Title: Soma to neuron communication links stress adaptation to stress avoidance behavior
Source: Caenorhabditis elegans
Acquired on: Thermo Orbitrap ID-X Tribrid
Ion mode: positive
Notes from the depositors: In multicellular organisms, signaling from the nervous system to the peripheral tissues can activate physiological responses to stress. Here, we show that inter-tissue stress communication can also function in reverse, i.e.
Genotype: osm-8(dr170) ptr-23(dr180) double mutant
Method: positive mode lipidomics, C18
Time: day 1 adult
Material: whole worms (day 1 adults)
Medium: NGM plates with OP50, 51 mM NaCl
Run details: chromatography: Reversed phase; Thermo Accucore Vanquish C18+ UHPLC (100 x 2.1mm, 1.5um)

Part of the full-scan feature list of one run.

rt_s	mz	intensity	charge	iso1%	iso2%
904	808.5830	1.6e5	1	68	-
906	708.5116	6.0e5	1	55	13
906	836.6136	4.7e5	1	52	-
906	848.6135	4.6e5	1	53	-
906	721.5070	3.9e5	1	46	-
906	810.6364	2.7e5	1	52	-
906	596.5250	2.6e5	1	49	-
906	478.3010	2.1e5	-	-	-
906	674.5715	1.7e5	1	44	-
907	750.5584	3.6e5	1	48	-
907	348.2381	2.4e5	-	-	-
909	838.6320	5.7e5	1	63	18
909	413.2662	4.0e5	1	34	-
909	802.7132	2.6e5	-	-	-
909	764.5756	1.5e5	1	60	-
910	436.3421	1.2e6	1	28	-
910	774.5406	4.8e5	1	53	-
910	346.2224	4.7e5	-	-	-
910	364.2330	4.6e5	1	17	-
910	390.2487	4.0e5	-	-	-
910	408.2592	3.7e5	-	-	-
910	392.2644	2.8e5	-	-	-
910	306.1912	2.5e5	-	-	-
910	388.2694	2.5e5	-	-	-
910	374.2538	2.3e5	-	-	-
910	462.2697	2.0e5	-	-	-
910	422.2748	2.0e5	-	-	-
910	300.1806	1.9e5	-	-	-
910	386.2538	1.7e5	-	-	-
912	720.5539	1.7e6	1	42	11
912	674.6292	1.2e6	1	45	-
912	525.5605	8.2e5	1	45	-
912	679.5846	5.2e5	1	45	-
912	702.6606	4.9e5	1	40	-
912	657.6028	4.1e5	-	-	-
912	489.5394	3.2e5	-	-	-
912	418.2436	2.8e5	-	-	-
912	700.6083	2.4e5	-	-	-
912	764.5560	1.9e5	-	-	-
912	622.5406	1.8e5	1	44	-
912	438.2698	1.6e5	-	-	-
913	782.5700	3.7e5	1	60	-
913	678.5435	3.2e5	1	39	-
913	821.6754	2.1e5	-	-	-
913	830.6729	1.7e5	-	-	-
915	660.5563	7.0e5	1	52	-
915	744.5538	5.9e5	1	45	-
915	766.5747	4.4e5	1	52	-
916	811.6296	1.4e6	1	58	14
916	684.2030	7.6e5	1	52	46
916	789.6855	7.0e5	-	-	-
916	789.6954	5.3e5	-	-	-
916	847.7006	5.3e5	1	56	19
916	872.6842	4.9e5	1	54	-
916	780.5512	3.3e5	1	41	-
916	758.6052	3.2e5	1	60	-
916	1488.1357	2.0e5	1	90	-
918	1490.1124	5.6e5	1	79	45
918	754.6184	3.0e5	1	69	-
918	820.6534	1.6e5	-	-	-
919	1464.0976	2.0e5	1	103	-
921	810.5979	1.2e6	1	46	13
921	850.6314	1.2e6	1	51	15
921	702.5436	7.7e5	1	49	-
921	796.6209	4.7e5	1	57	16
921	754.5358	2.3e5	1	55	-
921	788.6552	1.7e5	-	-	-
922	673.5599	1.4e5	-	-	-
924	646.5406	9.1e5	1	45	-
924	760.6405	3.7e5	-	-	-
924	544.4936	3.1e5	-	-	-
924	674.5726	2.1e5	-	-	-
924	672.5562	2.0e5	-	-	-
924	651.4962	1.8e5	-	-	-
926	717.5904	4.6e5	1	49	-
926	726.5407	1.9e5	-	-	-
926	285.1697	1.5e5	-	-	-
927	770.5692	6.1e5	1	48	-
927	1432.1102	3.3e5	1	89	-
927	728.6012	2.3e5	-	-	-
927	1486.1207	2.2e5	1	95	-
929	1456.1106	1.4e6	1	94	49
929	622.5405	1.2e6	1	44	-
929	750.5402	9.5e5	1	53	-
929	738.5665	5.9e5	1	55	35
929	815.6626	3.9e5	1	53	-
929	766.5977	3.2e5	1	53	-
929	901.7113	2.8e5	1	65	-
929	627.4959	2.4e5	-	-	-
929	650.5718	2.3e5	-	-	-
929	709.5150	2.0e5	-	-	-
929	829.6784	1.8e5	-	-	-
929	272.1493	1.5e5	-	-	-
929	341.1958	1.5e5	-	-	-
930	720.5538	8.0e5	1	40	-
930	1482.1267	1.9e5	-	-	-
932	849.7133	2.4e5	-	-	-
932	642.6034	1.5e5	-	-	-
933	730.6556	1.4e6	1	49	-
933	758.6866	1.3e6	1	50	-
933	716.5591	8.2e5	1	46	-
933	735.6111	5.0e5	1	44	-
933	771.6820	5.0e5	-	-	-
933	708.5116	4.2e5	-	-	-
933	713.6288	3.1e5	1	39	-
933	584.5248	2.7e5	1	44	-
933	786.6367	2.7e5	-	-	-
933	686.5719	2.4e5	1	49	-
933	388.2331	1.9e5	-	-	-
933	589.4802	1.6e5	-	-	-
935	756.5892	6.3e5	1	51	-
935	838.6324	6.0e5	1	51	-
935	840.6476	3.5e5	1	62	-
935	352.2330	3.0e5	-	-	-
936	784.5851	1.1e6	1	56	-
936	760.6215	8.7e5	1	47	13
936	766.5744	6.6e5	1	43	-
936	836.6135	4.0e5	1	57	-
936	774.6009	2.4e5	1	51	-
936	450.3061	1.8e5	-	-	-
936	784.6193	1.5e5	-	-	-
938	747.6010	1.5e6	1	50	11
938	796.5849	1.1e6	1	55	-
938	758.6052	3.0e5	1	57	-
938	706.5653	1.9e5	-	-	-
938	700.5517	1.4e5	-	-	-
939	768.5904	6.0e5	1	59	-
939	406.2435	4.8e5	-	-	-
939	350.2173	4.0e5	1	19	-
939	773.6525	3.3e5	1	45	-
939	610.5405	3.2e5	1	31	-
939	330.2276	2.0e5	-	-	-
939	634.5404	1.5e5	-	-	-
941	660.5562	9.8e5	1	46	-
941	798.6368	5.7e5	1	54	17
941	390.2486	4.4e5	-	-	-
941	408.2591	4.2e5	-	-	-
941	462.3061	2.7e5	1	24	-
941	302.1962	2.6e5	-	-	-
941	688.5875	2.2e5	-	-	-
941	665.5117	2.2e5	-	-	-
941	406.2799	1.8e5	-	-	-
941	378.2486	1.8e5	-	-	-
941	522.3272	1.7e5	-	-	-
941	318.2275	1.5e5	-	-	-
942	700.5876	7.4e5	1	55	-
942	677.5114	6.9e5	1	45	-
942	852.6472	5.7e5	1	53	-
942	744.5904	2.7e5	1	46	-
942	422.2748	2.1e5	-	-	-
944	764.5811	5.1e5	1	52	-
944	969.7115	4.7e5	1	53	-
944	792.6122	1.9e5	-	-	-
945	772.5848	1.6e6	1	50	14
945	752.5559	1.1e6	1	44	-
945	817.6789	3.3e5	1	54	-
945	831.6948	2.2e5	1	58	-
945	778.5742	1.5e5	-	-	-
947	1476.1366	1.7e6	1	91	43
947	761.6527	7.9e5	1	50	-
947	720.5539	5.3e5	1	34	-
947	578.5505	4.5e5	1	37	-
947	494.4931	2.1e5	1	43	-
947	374.2174	2.0e5	-	-	-
948	1492.1300	1.0e6	1	90	42
948	596.5612	9.3e5	1	42	-
948	808.5848	9.3e5	1	52	-
948	768.5509	5.4e5	1	51	-
948	826.6313	4.2e5	1	47	-
948	1446.1257	4.1e5	1	97	61
948	903.7263	2.2e5	1	57	-
948	791.6273	2.0e5	1	60	-
948	1488.1364	1.8e5	-	-	-
950	1462.1205	6.3e5	1	101	55
950	834.6694	2.9e5	1	59	-
950	623.5242	1.9e5	-	-	-
950	686.5927	1.9e5	-	-	-
951	738.5404	3.4e5	1	46	-
951	658.5615	2.9e5	1	56	-
951	1471.1288	2.8e5	1	62	-
951	798.5986	2.2e5	1	58	-
951	1484.1419	1.5e5	1	90	-
953	784.5848	6.7e5	1	48	-
953	776.5561	3.3e5	1	39	-
953	844.6894	2.6e5	1	45	-
953	901.7369	1.4e5	-	-	-
954	836.6133	1.2e6	1	51	17
954	791.6635	7.6e5	1	56	-
954	1489.2040	3.0e5	1	79	46
956	628.5874	1.3e6	1	45	-
956	760.6211	7.2e5	1	39	-
956	831.7064	6.0e5	-	-	-
956	774.6084	1.6e5	-	-	-
958	828.6472	5.5e5	1	54	16
958	773.6990	4.5e5	-	-	-
958	773.6897	3.9e5	-	-	-
958	610.5405	3.5e5	1	38	-
959	755.6505	9.7e5	1	53	-
959	700.6449	4.6e5	1	44	-
959	1492.2250	4.0e5	1	82	-
